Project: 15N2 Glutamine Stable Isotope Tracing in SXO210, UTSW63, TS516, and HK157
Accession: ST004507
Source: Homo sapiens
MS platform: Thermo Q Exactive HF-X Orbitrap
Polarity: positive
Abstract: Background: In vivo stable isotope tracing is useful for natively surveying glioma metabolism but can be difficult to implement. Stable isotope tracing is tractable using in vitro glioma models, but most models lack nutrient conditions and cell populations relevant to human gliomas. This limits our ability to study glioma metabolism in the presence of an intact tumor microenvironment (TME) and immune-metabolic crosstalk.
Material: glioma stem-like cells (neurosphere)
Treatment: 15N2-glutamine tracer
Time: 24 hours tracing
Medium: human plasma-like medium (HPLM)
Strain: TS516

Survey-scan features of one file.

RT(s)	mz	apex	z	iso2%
707	89.055	2.2e4	-	-
708	82.945	4.1e4	-	-
708	98.918	3.7e4	-	-
708	157.097	2.6e4	-	-
709	115.086	1.2e5	-	-
709	159.112	2.6e4	-	-
710	294.876	3.9e4	-	-
710	314.145	3.8e4	-	-
710	194.102	2.8e4	-	-
710	338.340	2.7e4	-	-
710	85.076	2.3e4	-	-
711	240.093	2.7e4	-	-
711	313.113	2.2e4	-	-
711	296.101	2.1e4	-	-
713	290.268	3.5e4	-	-
713	338.907	2.6e4	-	-
714	206.066	3.0e4	-	-
714	334.910	2.6e4	-	-
714	234.917	2.4e4	-	-
714	420.831	2.3e4	-	-
715	186.123	4.3e4	-	-
715	149.070	3.5e4	-	-
715	134.094	2.8e4	-	-
716	132.076	2.4e5	-	-
716	487.211	1.9e5	1	-
716	131.046	3.3e4	-	-
716	400.886	2.6e4	-	-
716	172.096	2.4e4	-	-
717	117.065	4.0e4	-	-
717	110.060	2.9e4	-	-
717	495.881	2.5e4	-	-
717	552.833	2.3e4	-	-
718	509.193	4.9e4	-	-
718	160.096	2.4e4	-	-
718	164.920	2.2e4	-	-
721	136.061	1.7e5	-	-
721	100.075	6.4e4	-	-
721	195.122	3.7e4	-	-
721	454.876	2.8e4	-	-
721	396.841	2.4e4	-	-
722	91.054	1.8e5	-	-
722	163.018	3.2e4	-	-
722	476.795	2.8e4	-	-
722	328.160	2.6e4	-	-
722	134.117	2.4e4	-	-
723	166.086	3.1e4	-	-
723	256.857	2.4e4	-	-
724	224.839	5.7e4	-	-
724	132.084	2.4e4	-	-
724	194.854	2.3e4	-	-
725	336.943	2.6e4	-	-
727	432.084	2.9e4	-	-
727	371.117	2.4e4	-	-
727	254.160	2.3e4	-	-
727	356.891	2.2e4	-	-
728	97.064	2.3e4	-	-
729	470.841	3.0e4	-	-
730	122.078	4.2e4	-	-
730	169.133	2.8e4	-	-
731	139.061	3.6e4	-	-
731	159.112	3.2e4	-	-
731	318.933	2.5e4	-	-
731	376.992	2.2e4	-	-
732	91.054	1.9e5	-	-
732	162.906	7.1e4	-	-
732	132.101	6.9e4	-	-
732	214.090	6.0e4	-	-
732	228.231	3.6e4	-	-
732	149.070	3.5e4	-	-
732	150.026	3.3e4	-	-
732	110.071	2.7e4	-	-
732	178.035	2.5e4	-	-
732	562.341	2.5e4	-	-
732	89.079	2.3e4	-	-
732	118.065	2.2e4	-	-
734	132.076	1.9e5	-	-
734	122.107	5.5e4	-	-
734	325.159	3.8e4	-	-
735	122.084	6.5e4	-	-
735	184.888	4.6e4	-	-
735	178.880	3.6e4	-	-
735	107.085	3.2e4	-	-
735	200.967	2.6e4	-	-
735	200.102	2.5e4	-	-
735	85.051	2.4e4	-	-
735	85.041	2.2e4	-	-
736	90.074	3.4e4	-	-
736	158.012	3.4e4	-	-
736	224.062	2.7e4	-	-
736	234.909	2.4e4	-	-
736	370.120	2.4e4	-	-
736	162.112	2.2e4	-	-
736	510.837	2.1e4	-	-
737	194.102	3.9e4	-	-
737	216.836	3.0e4	-	-
737	472.790	3.0e4	-	-
737	299.942	2.4e4	-	-
737	172.096	2.3e4	-	-
739	236.898	2.8e4	-	-
739	512.783	2.6e4	-	-
739	124.085	2.2e4	-	-
739	235.079	2.1e4	-	-
741	200.862	5.8e4	-	-
741	240.883	4.6e4	-	-
741	331.943	2.9e4	-	-
741	314.146	2.8e4	-	-
741	118.064	2.5e4	-	-
741	167.996	2.5e4	-	-
741	338.340	2.5e4	-	-
741	127.050	2.2e4	-	-
741	178.986	2.2e4	-	-
743	90.074	4.0e4	-	-
743	240.994	3.2e4	-	-
743	256.857	2.3e4	-	-
743	492.824	2.3e4	-	-
743	237.993	2.2e4	-	-
743	722.741	2.2e4	-	-
748	454.867	2.5e4	-	-
748	236.997	2.3e4	-	-
748	158.081	2.3e4	-	-
748	96.927	2.2e4	-	-
749	122.056	6.1e4	-	-
749	526.811	3.4e4	-	-
749	179.990	3.3e4	-	-
749	105.042	3.2e4	-	-
749	477.872	2.9e4	-	-
749	222.984	2.7e4	-	-
750	189.073	1.5e5	-	-
750	116.107	2.6e4	-	-
750	276.195	2.6e4	-	-
751	480.851	2.5e4	-	-
751	512.842	2.4e4	-	-
751	148.096	2.2e4	-	-
752	134.117	2.5e4	-	-
752	158.165	2.3e4	-	-
753	228.231	3.3e4	-	-
753	144.982	3.1e4	-	-
753	94.045	2.6e4	-	-
753	336.943	2.5e4	-	-
753	494.848	2.4e4	-	-
755	352.970	2.9e4	-	-
755	209.012	2.4e4	-	-
755	420.831	2.2e4	-	-
756	207.158	3.2e4	-	-
756	89.086	2.3e4	-	-
757	246.180	1.3e5	-	-
757	412.887	3.4e4	-	-
757	110.060	3.0e4	-	-
757	169.133	2.6e4	-	-
757	606.367	2.3e4	-	-
757	353.933	2.3e4	-	-
758	90.074	5.0e4	-	-
758	455.813	2.4e4	-	-
759	132.076	1.3e5	-	-
759	141.065	3.0e4	-	-
759	149.070	2.9e4	-	-
759	107.085	2.8e4	-	-
759	178.035	2.7e4	-	-
759	438.882	2.6e4	-	-
759	337.933	2.4e4	-	-
759	312.943	2.4e4	-	-
761	454.876	3.5e4	-	-
761	434.866	2.7e4	-	-
761	218.936	2.6e4	-	-
761	240.093	2.6e4	-	-
761	200.967	2.4e4	-	-
762	91.054	2.0e5	-	-
762	194.997	3.0e4	-	-
762	281.050	2.8e4	-	-
762	372.070	2.3e4	-	-
762	115.050	2.2e4	-	-
763	432.886	2.7e4	-	-
764	122.106	6.8e4	-	-
764	251.053	3.7e4	-	-
764	160.096	3.0e4	-	-
764	470.841	2.3e4	-	-
765	219.026	3.5e4	-	-
765	419.314	2.5e4	-	-
765	84.063	2.5e4	-	-
765	122.074	2.4e4	-	-
766	85.051	2.2e4	-	-
768	370.120	2.8e4	-	-
768	419.969	2.7e4	-	-
768	110.071	2.6e4	-	-
769	122.087	3.4e4	-	-
769	80.954	3.1e4	-	-
769	425.977	3.0e4	-	-
769	581.972	2.9e4	-	-
770	366.039	1.7e5	-	-
770	304.065	1.1e5	-	-
770	248.034	7.5e4	-	-
770	403.995	5.8e4	-	-
770	276.070	5.3e4	-	-
770	232.060	4.6e4	-	-
770	597.946	3.2e4	-	-
771	360.031	2.8e5	1	10
771	323.073	1.3e5	-	-
771	345.054	9.6e4	-	-
771	172.975	7.3e4	-	-
771	194.044	6.6e4	-	-
